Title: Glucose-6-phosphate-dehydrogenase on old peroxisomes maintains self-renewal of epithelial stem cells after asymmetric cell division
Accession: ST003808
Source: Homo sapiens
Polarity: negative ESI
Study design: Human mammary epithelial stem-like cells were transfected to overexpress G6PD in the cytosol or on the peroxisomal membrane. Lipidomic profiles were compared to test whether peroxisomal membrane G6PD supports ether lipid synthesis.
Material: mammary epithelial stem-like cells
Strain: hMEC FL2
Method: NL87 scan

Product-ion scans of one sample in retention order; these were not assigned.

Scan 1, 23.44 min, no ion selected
898.600 [82]
875.500 [83]
865.500 [82]
863.200 [82]
855.800 [82]
852.300 [82]
845.900 [82]
840.800 [84]
839.800 [83]
814.000 [83]
810.400 [82]
797.100 [82]
779.900 [82]
754.400 [82]
741.700 [82]
734.400 [82]
730.800 [83]
728.100 [82]
721.000 [82]
714.900 [100]

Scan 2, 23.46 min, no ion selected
913.400 [99]
900.900 [99]
899.700 [99]
896.200 [99]
876.400 [99]
850.800 [99]
837.300 [99]
834.700 [99]
831.200 [99]
815.100 [99]
811.500 [99]
792.000 [99]
773.700 [99]
772.400 [99]
761.500 [99]
752.800 [99]
745.700 [99]
742.000 [99]
718.800 [99]
706.500 [100]

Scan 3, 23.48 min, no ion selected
918.300 [76]
889.000 [77]
865.900 [76]
842.600 [77]
835.400 [77]
831.700 [77]
822.000 [77]
804.500 [90]
773.100 [76]
769.400 [76]
758.300 [76]
756.200 [76]
753.500 [76]
737.600 [76]
730.400 [76]
729.400 [76]
727.700 [100]
717.000 [76]
708.100 [76]
703.600 [77]

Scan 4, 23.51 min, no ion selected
918.900 [82]
915.400 [82]
912.800 [83]
899.500 [83]
887.100 [82]
866.600 [82]
853.100 [82]
823.900 [82]
822.100 [100]
820.100 [82]
806.800 [83]
797.000 [82]
794.300 [83]
792.400 [83]
787.200 [82]
784.500 [82]
781.200 [83]
754.200 [82]
748.000 [82]
734.600 [82]

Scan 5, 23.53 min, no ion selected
913.400 [63]
903.600 [63]
901.200 [63]
894.900 [70]
880.500 [63]
874.500 [63]
860.900 [63]
858.500 [63]
857.300 [63]
814.600 [63]
805.800 [73]
804.900 [63]
795.100 [63]
788.500 [100]
769.400 [63]
753.200 [68]
736.300 [63]
730.200 [63]
709.500 [63]
707.000 [63]

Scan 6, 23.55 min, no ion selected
917.900 [99]
911.400 [100]
909.200 [100]
908.100 [99]
901.800 [99]
895.600 [99]
882.300 [100]
869.800 [99]
866.300 [100]
846.700 [99]
845.600 [99]
826.100 [99]
822.300 [99]
810.100 [99]
802.800 [100]
784.300 [99]
783.100 [100]
777.100 [100]
753.800 [99]
718.300 [99]

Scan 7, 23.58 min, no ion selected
909.400 [96]
899.600 [96]
897.200 [96]
896.100 [96]
880.900 [100]
877.500 [96]
854.300 [96]
850.900 [96]
814.000 [96]
803.000 [96]
792.000 [96]
790.800 [96]
788.500 [96]
771.200 [96]
761.500 [96]
749.200 [96]
745.600 [96]
728.500 [96]
708.900 [96]
705.400 [96]

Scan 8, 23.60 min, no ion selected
904.900 [99]
901.400 [99]
894.200 [99]
885.300 [99]
884.200 [99]
878.100 [99]
874.400 [99]
868.100 [99]
798.700 [99]
792.500 [99]
789.000 [99]
782.700 [99]
769.300 [100]
759.600 [99]
756.000 [99]
749.700 [100]
740.000 [99]
737.500 [99]
726.500 [99]
703.400 [99]

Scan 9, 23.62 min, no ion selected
915.300 [99]
879.800 [99]
872.500 [100]
866.600 [99]
853.100 [99]
850.500 [100]
840.700 [99]
827.400 [99]
823.900 [99]
806.600 [99]
787.100 [100]
781.100 [99]
771.200 [99]
765.000 [99]
754.100 [99]
748.000 [99]
738.300 [99]
734.500 [99]
722.200 [100]
701.600 [99]

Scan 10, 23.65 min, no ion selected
917.300 [84]
874.400 [85]
871.700 [85]
868.100 [85]
861.900 [84]
860.800 [85]
851.100 [85]
844.300 [100]
796.000 [84]
784.000 [84]
774.000 [85]
769.200 [84]
764.900 [89]
752.100 [85]
742.300 [85]
732.400 [85]
726.400 [85]
722.600 [85]
716.600 [84]
706.700 [84]

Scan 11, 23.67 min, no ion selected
891.800 [59]
859.800 [59]
848.900 [59]
842.900 [59]
829.200 [59]
826.800 [59]
819.600 [59]
806.100 [59]
788.100 [100]
784.100 [59]
782.900 [72]
776.800 [69]
753.600 [59]
743.700 [59]
741.400 [59]
731.400 [59]
730.300 [59]
721.600 [59]
717.900 [59]
714.600 [59]

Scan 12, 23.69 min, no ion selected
909.200 [99]
900.500 [99]
857.700 [100]
854.100 [99]
850.300 [99]
846.700 [99]
827.100 [100]
797.600 [99]
791.600 [99]
788.800 [99]
787.800 [100]
778.000 [100]
775.400 [99]
748.700 [99]
732.700 [99]
729.000 [99]
713.000 [100]
712.000 [99]
709.300 [99]
703.100 [99]
